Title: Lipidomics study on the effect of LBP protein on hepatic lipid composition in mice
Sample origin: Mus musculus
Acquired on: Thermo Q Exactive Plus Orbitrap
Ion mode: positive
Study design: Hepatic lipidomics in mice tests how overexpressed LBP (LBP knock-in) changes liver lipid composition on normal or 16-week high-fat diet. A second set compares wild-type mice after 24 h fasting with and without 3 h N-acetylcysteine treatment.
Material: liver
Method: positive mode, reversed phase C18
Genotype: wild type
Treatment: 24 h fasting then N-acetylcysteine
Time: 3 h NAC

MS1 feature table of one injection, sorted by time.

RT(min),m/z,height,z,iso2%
10.46,574.5157,1.2e6,-,-
10.46,786.6837,1.2e6,-,-
10.46,837.5451,1.0e6,-,-
10.46,520.5079,8.7e5,-,-
10.48,820.5808,3.2e6,1,-
10.48,1540.1655,1.5e6,-,-
10.48,1565.1632,1.4e6,-,-
10.48,283.2049,1.4e6,-,-
10.48,828.5886,1.3e6,-,-
10.48,840.5711,9.9e5,-,-
10.48,383.3298,8.4e5,-,-
10.50,770.6045,1.0e7,1,-
10.50,712.5870,7.6e6,1,15
10.50,818.6016,5.7e6,1,-
10.50,710.5711,4.7e6,1,-
10.50,667.5291,4.1e6,1,-
10.50,705.4849,3.6e6,1,19
10.50,832.6209,2.4e6,-,-
10.52,809.5847,5.0e6,-,-
10.52,736.5755,1.5e6,-,-
10.52,856.5803,1.0e6,-,-
10.53,766.6099,1.3e7,1,-
10.53,822.5957,5.2e6,1,-
10.53,200.4069,7.3e5,-,-
10.53,841.5742,6.3e5,-,-
10.55,1588.1248,4.0e6,1,-
10.55,816.5501,3.2e6,1,-
10.55,200.1505,2.7e6,-,-
10.55,653.5503,2.2e6,1,-
10.55,1594.1745,2.1e6,1,92
10.55,200.1563,1.5e6,-,-
10.55,200.4015,1.3e6,-,-
10.55,1600.2173,1.1e6,1,-
10.57,888.6465,3.5e6,1,38
10.57,1632.1922,3.0e6,1,42
10.57,1565.1311,2.9e6,1,-
10.57,1562.1154,2.3e6,1,-
10.57,1638.2405,2.0e6,1,-
10.57,676.5266,1.5e6,-,-
10.57,269.2103,8.0e5,-,-
